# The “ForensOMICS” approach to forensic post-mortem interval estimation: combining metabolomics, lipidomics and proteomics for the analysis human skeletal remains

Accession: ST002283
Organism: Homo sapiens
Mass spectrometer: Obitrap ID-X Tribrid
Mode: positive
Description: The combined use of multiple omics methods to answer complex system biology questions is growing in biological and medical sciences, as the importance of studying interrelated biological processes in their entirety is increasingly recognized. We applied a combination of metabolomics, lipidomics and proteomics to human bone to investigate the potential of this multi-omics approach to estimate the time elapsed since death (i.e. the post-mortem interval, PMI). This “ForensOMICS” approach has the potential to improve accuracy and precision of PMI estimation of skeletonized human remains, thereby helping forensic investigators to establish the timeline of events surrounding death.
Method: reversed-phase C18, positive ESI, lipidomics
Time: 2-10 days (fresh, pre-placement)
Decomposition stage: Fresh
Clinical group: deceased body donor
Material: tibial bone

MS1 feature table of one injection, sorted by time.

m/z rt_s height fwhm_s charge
916.7603 568 5.0e5 15 -
626.5714 568 4.3e5 4 -
915.7026 568 4.0e5 5 -
841.6906 568 3.8e5 7 1
636.4457 568 3.4e5 12 -
408.3324 568 3.3e5 12 -
936.8208 568 3.3e5 6 -
797.6257 568 1.8e6 10 -
808.7011 568 1.8e6 15 1
1034.8573 568 1.7e6 17 -
883.6967 568 8.9e5 13 -
832.2396 568 8.9e5 5 -
833.2404 568 7.6e5 4 1
888.7287 568 6.0e5 20 -
1012.7819 568 5.7e5 32 -
880.6143 568 4.9e5 14 -
493.3892 568 4.8e5 14 -
541.4502 568 3.7e5 45 -
787.6424 568 3.2e5 6 -
985.7657 569 9.3e5 15 -
773.6180 569 6.3e5 11 -
914.7460 569 4.4e5 9 -
881.6824 569 1.8e6 11 -
798.6293 570 9.8e5 10 -
607.0946 570 5.8e5 20 -
882.6862 571 9.8e5 10 -
1011.7819 572 6.2e5 16 -
955.7940 572 4.2e5 4 -
666.6392 572 3.8e5 5 -
799.6363 572 3.4e5 10 -
940.8114 572 3.3e5 3 -
648.6283 573 6.7e5 6 1
510.4001 573 3.9e5 19 -
803.6990 573 5.8e5 5 -
845.7046 573 4.0e5 8 -
849.7361 573 3.3e5 7 -
966.8295 574 1.4e6 12 1
800.6861 574 4.9e5 12 -
943.7547 574 4.5e5 8 -
1184.8440 574 3.9e5 13 -
902.6341 574 3.7e5 10 -
945.6512 574 3.7e5 8 2
884.6956 574 3.4e5 8 -
760.5777 574 3.4e5 29 -
1097.7957 574 3.3e5 6 -
863.7502 574 1.4e6 7 1
938.7995 574 1.4e6 14 -
593.5978 574 6.3e5 5 1
923.6737 574 4.9e5 8 -
576.4105 574 3.9e5 28 -
680.5822 574 3.5e5 4 -
841.7147 575 1.8e6 5 1
616.6027 575 6.7e5 5 1
1032.8419 575 3.8e5 13 -
774.6627 575 3.7e5 7 -
563.7370 575 3.5e5 17 -
681.5842 575 3.4e5 4 -
772.6645 575 3.4e5 4 -
622.1042 575 3.3e5 5 -
558.4169 575 3.2e5 18 -
708.6101 575 3.2e5 2 -
880.6151 575 3.5e5 5 -
842.6821 576 3.3e5 3 -
798.6804 576 1.1e6 8 -
969.8151 576 6.9e5 17 -
945.7958 576 4.7e5 2 -
706.5977 576 4.0e5 5 -
608.5971 577 2.0e6 5 1
799.6819 577 1.2e6 12 -
939.8030 577 1.1e6 15 -
969.7698 577 9.8e5 8 -
738.6240 577 8.6e5 7 1
590.5864 577 7.7e5 5 1
756.6700 577 6.0e5 4 -
839.6755 577 3.6e5 12 -
528.4068 577 3.3e5 7 -
554.0583 578 3.7e5 3 -
843.7168 579 4.5e5 5 -
949.6859 579 4.5e5 9 1
890.7716 579 5.0e5 9 -
1019.8661 579 1.7e6 15 1
926.7982 579 1.4e6 6 1
995.7863 579 9.7e5 10 -
796.6648 579 9.2e5 4 1
970.8145 579 6.6e5 9 -
698.6076 579 3.3e5 4 -
1015.7965 579 3.2e5 5 -
622.4390 579 3.2e5 7 -
513.8886 580 4.8e5 47 -
607.4290 580 4.7e5 18 -
945.6520 580 3.9e5 4 -
421.3528 580 3.5e5 15 -
554.4260 580 3.4e5 3 -
553.7248 581 4.4e5 3 -
621.7696 581 3.2e5 11 -
773.2739 581 9.3e5 5 1
916.7863 582 1.1e6 9 -
772.2728 582 9.7e5 5 -
872.7334 582 9.4e5 13 -
466.4101 582 5.2e5 9 -
1097.7924 582 3.6e5 4 -
519.3770 582 3.2e5 7 -
780.6702 583 1.3e6 18 -
636.7793 583 3.3e5 5 -
864.7272 583 1.3e6 12 -
818.6856 583 1.2e6 5 -
983.8073 583 7.6e5 3 -
1002.8292 583 7.1e5 28 -
1027.8370 583 3.8e5 7 -
787.6999 583 3.5e5 5 -
713.0095 583 3.4e5 5 -
888.1101 583 3.4e5 4 -
1009.7432 583 3.1e5 9 -
873.7387 584 6.5e5 14 -
904.6955 584 4.1e5 4 -
673.4936 584 3.5e5 29 -
583.0754 584 3.3e5 9 -
758.6652 584 8.9e5 5 1
865.6871 584 6.4e5 10 1
646.4687 584 6.3e5 9 -
843.5819 584 6.2e5 5 -
838.7108 585 1.8e6 5 1
892.7563 585 1.7e6 11 1
968.8100 585 1.7e6 17 -
917.7179 585 1.4e6 10 1
605.5498 585 1.4e6 5 1
919.7773 585 1.4e6 10 -
782.6849 585 1.3e6 11 1
865.7309 585 1.2e6 9 -
1000.8145 585 1.2e6 42 -
891.7022 585 1.2e6 11 1
842.6974 585 1.1e6 8 1
724.6235 585 1.1e6 5 1
804.6703 585 8.7e5 5 -
978.7729 585 8.5e5 6 1
836.6940 585 8.4e5 12 -
786.6957 585 8.3e5 5 -
781.6737 585 7.4e5 16 -
899.7683 585 6.6e5 10 -
1003.8339 585 6.6e5 4 -
660.9863 585 5.9e5 11 -
696.5921 585 5.5e5 5 -
822.6791 585 5.4e5 7 -
604.6023 585 5.1e5 4 -
614.5717 585 4.1e5 4 -
679.5651 585 3.5e5 4 -
887.6089 585 3.3e5 10 -
810.7163 585 4.4e5 9 1
996.8407 585 3.3e5 13 -
668.6169 587 6.3e5 6 -
666.6029 587 1.5e6 5 1
645.5426 587 9.4e5 5 1
895.6973 587 3.2e5 7 -
534.0522 588 5.3e5 7 -
894.7728 588 4.0e5 8 -
945.7932 588 9.2e5 6 -
369.3520 588 8.1e5 7 -
936.7612 588 6.6e5 10 -
578.4134 588 4.2e5 15 -
981.8507 588 4.2e5 6 -
995.8327 588 4.2e5 14 -
837.6569 588 3.8e5 7 -
760.6436 588 3.7e5 5 -
951.7209 588 3.6e5 11 -
568.4007 588 3.4e5 10 -
966.7944 589 1.9e6 11 1
987.7815 589 1.2e6 12 -
990.7899 589 6.6e5 6 -
629.5020 589 3.1e5 20 -
841.6903 589 9.2e5 11 -
904.6945 589 4.4e5 14 1
916.7585 590 1.7e6 7 1
964.7789 590 1.6e6 14 -
911.7334 590 1.4e6 11 -
944.7905 590 1.4e6 10 -
992.8066 590 9.4e5 8 1
994.8251 590 8.2e5 17 -
980.8452 590 7.6e5 12 -
510.4362 590 5.1e5 9 -
663.5704 590 4.9e5 6 -
728.5876 590 4.7e5 21 -
910.7985 590 4.5e5 15 -
800.5601 590 4.4e5 7 -
622.1039 590 4.1e5 17 -
863.6723 590 3.5e5 10 -
827.6735 590 3.4e5 9 -
464.3733 590 3.3e5 6 -
943.8042 590 5.6e5 12 -
539.0492 591 3.6e5 16 -
965.7837 592 8.6e5 18 -
778.5470 592 6.8e5 2 -
621.7701 592 5.1e5 3 -
550.4188 592 4.6e5 22 -
677.6918 592 4.3e5 3 -
585.4406 592 3.4e5 12 -
693.6864 592 1.6e6 5 1
724.6450 592 3.8e5 6 -
788.6085 592 3.4e5 32 -
906.2582 593 1.3e6 5 1
682.9986 593 4.4e5 22 -
607.0943 593 3.8e5 7 -
620.4363 594 3.7e5 18 -
519.0427 594 3.6e5 13 -
921.7959 594 3.4e5 9 -
848.7326 595 1.2e6 12 1
897.7559 595 8.4e5 17 -
844.0836 595 7.5e5 6 -
858.6015 595 7.1e5 5 -
667.6713 595 7.1e5 4 1
758.6284 595 5.1e5 4 1
682.5976 595 5.1e5 6 -
820.5986 595 5.0e5 8 -
674.6439 595 4.2e5 4 1
922.6665 595 4.1e5 9 -
760.5406 595 3.7e5 38 -
946.1532 595 3.5e5 5 -
733.5506 595 3.3e5 19 -
644.5950 596 1.5e6 5 1
835.5848 596 1.5e6 13 1
874.7485 596 1.0e6 16 1
628.4990 596 9.1e5 6 -
469.3929 596 8.6e5 5 -
878.6406 596 7.6e5 8 -
900.7650 596 7.0e5 15 -
880.6145 596 6.5e5 10 -
1169.8526 596 5.7e5 8 -
702.5010 596 5.1e5 14 -
888.1099 596 5.0e5 6 -
1184.8441 596 4.9e5 5 -
876.6608 596 4.5e5 39 -
421.3527 596 4.4e5 27 -
528.4066 596 4.2e5 13 -
497.4244 596 4.0e5 19 -
528.4372 596 3.8e5 10 -
844.5859 596 3.4e5 6 -
864.6243 596 3.1e5 20 -
1013.7977 596 9.3e5 13 1
899.6728 597 3.5e5 7 -
717.5201 597 3.1e5 14 -
971.7883 597 9.3e5 15 -
857.6826 597 6.7e5 11 -
1053.7684 597 3.5e5 55 -
488.3587 597 3.2e5 36 -
925.6885 598 8.4e5 7 1
535.9017 598 6.2e5 20 -
602.4428 598 5.9e5 5 -
638.9725 598 3.6e5 5 -
847.7198 598 3.1e5 4 -
708.6132 598 8.5e5 11 -
1021.8817 599 1.5e6 18 -
884.6963 599 9.4e5 4 -
696.5921 599 6.2e5 6 -
996.8680 599 5.5e5 13 -
840.7229 599 5.2e5 12 -
883.7742 599 5.1e5 9 -
651.4556 599 4.2e5 5 -
636.4452 599 3.6e5 2 -
668.9839 599 3.3e5 6 -
539.0494 599 3.3e5 3 -
558.4173 600 3.8e5 31 -
859.1025 601 3.4e5 10 -
801.6949 601 7.5e5 10 -
905.6555 601 4.1e5 4 -
578.4130 601 3.5e5 6 -
997.8040 602 1.1e6 16 -
838.7101 602 8.7e5 6 1
973.8242 602 8.5e5 7 -
901.6246 602 7.1e5 7 -
1022.8852 602 6.4e5 11 -
822.5725 602 5.7e5 4 -
709.6159 602 5.5e5 10 -
901.7688 602 4.9e5 7 -
1023.8314 602 3.9e5 7 -
629.4675 602 3.6e5 22 -
554.4256 602 3.5e5 19 -
1097.7942 602 3.3e5 4 -
760.5775 602 3.2e5 39 -
613.4826 602 3.1e5 5 -
951.7035 603 7.0e5 10 -
663.6473 603 3.6e5 3 -
725.6075 604 1.1e6 4 1
972.8223 604 9.4e5 10 -
948.7178 604 8.4e5 6 -
924.1391 604 6.7e5 8 -
887.6085 604 5.0e5 6 -
866.5985 604 4.8e5 4 -
622.1048 604 4.4e5 6 -
865.7251 604 4.1e5 3 -
395.3565 604 3.8e5 9 -
967.6633 604 3.4e5 5 -
636.4449 604 3.3e5 8 -
500.3793 604 3.3e5 7 -
911.7277 604 1.8e6 15 -
802.6983 604 4.7e5 9 -
837.7356 605 1.8e6 17 -
892.7903 605 5.6e5 6 -
651.6474 605 4.6e5 5 -
734.6288 605 8.4e5 10 -
528.4066 605 3.2e5 18 -
736.6429 605 3.1e5 13 -
846.2913 606 8.8e5 4 1
762.6585 606 3.9e5 5 -
975.8382 606 4.4e5 11 -
952.7069 606 4.3e5 6 -
866.7425 607 1.3e6 12 1
760.6439 607 7.0e5 7 1
919.8068 607 5.1e5 5 -
735.6318 607 4.7e5 8 -
972.7812 607 4.3e5 4 -
1019.8667 607 3.3e5 5 -
700.5568 607 3.1e5 4 -
624.6284 608 1.1e6 4 1
662.6442 608 8.0e5 5 1
583.4094 608 3.5e5 6 -
974.8406 608 3.2e5 4 -
597.4874 608 3.1e5 11 -
843.7056 609 1.6e6 6 1
812.6960 609 8.6e5 4 1
867.7025 609 8.4e5 11 -
817.6905 609 5.7e5 10 -
793.0636 609 4.3e5 23 -
896.7743 610 6.3e5 9 1
668.6544 610 4.7e5 5 1
651.1210 610 4.5e5 4 -
638.9724 610 4.1e5 15 -
690.9962 610 4.0e5 7 -
1006.8118 610 3.2e5 4 -
920.7375 611 1.9e6 12 -
921.7923 611 1.5e6 12 -
843.7333 611 8.6e5 6 1
727.0249 611 6.9e5 5 -
607.0943 611 4.7e5 12 -
452.3219 611 4.2e5 12 -
945.6499 611 3.8e5 9 -
620.6323 612 1.2e6 5 1
786.6594 612 4.8e5 6 1
476.3066 612 4.3e5 12 -
658.6106 613 7.0e5 4 1
922.8038 613 6.4e5 9 -
539.0492 613 3.5e5 12 -
888.1099 613 4.6e5 5 -
851.7514 613 4.4e5 14 -
961.7441 613 4.1e5 13 -
946.1523 613 3.6e5 8 -
378.3582 613 3.4e5 18 -
563.7376 613 3.3e5 4 -
1004.8474 613 3.1e5 11 -
734.0195 614 1.9e6 4 1
858.0995 614 1.2e6 4 1
1036.7700 614 7.8e5 9 -
866.0967 614 5.2e5 8 -
749.0376 614 5.1e5 14 -
902.6278 614 4.1e5 9 -
804.5661 614 3.2e5 2 -
981.2773 614 9.8e5 4 1
980.2763 614 9.3e5 5 -
921.7422 614 8.4e5 10 -
938.8304 614 4.5e5 12 -
936.7671 614 3.7e5 8 -
550.4187 614 3.6e5 22 -
970.8386 614 3.5e5 11 -
838.7096 614 3.4e5 7 1
963.7774 615 3.7e5 27 -
923.7279 615 3.6e5 12 -
778.5469 616 7.5e5 3 -
844.0836 616 6.3e5 4 -
788.6079 616 4.4e5 10 -
513.8889 616 3.6e5 10 -
744.5825 616 3.5e5 13 -
510.4364 616 3.4e5 11 -
491.8760 616 3.1e5 6 -
528.4374 616 3.1e5 5 -
876.7632 616 1.9e6 12 1
891.7024 616 1.2e6 10 1
1010.8511 616 1.2e6 16 1
965.7947 616 1.1e6 12 -
952.8131 616 9.2e5 11 1
969.8266 616 8.8e5 8 -
901.6237 616 8.3e5 5 -
850.7475 616 6.3e5 15 -
926.7969 616 5.8e5 7 1
865.6876 616 5.5e5 6 -
532.3844 616 4.7e5 17 -
918.7194 616 4.6e5 5 -
990.8057 616 4.3e5 7 -
760.5406 616 3.6e5 10 -
572.4632 616 3.2e5 4 -
647.4584 617 1.1e6 19 1
980.8452 617 4.7e5 15 -
593.0884 617 4.4e5 14 -
722.6294 617 3.2e5 7 -
725.6076 618 6.0e5 4 1
867.7830 618 4.3e5 4 -
844.5858 618 3.2e5 36 -
1038.8874 618 4.3e5 7 1
553.7250 618 3.7e5 8 -
917.7173 618 9.8e5 9 -
592.7538 618 5.4e5 9 -
699.5943 618 5.2e5 10 -
620.4365 618 3.6e5 14 -
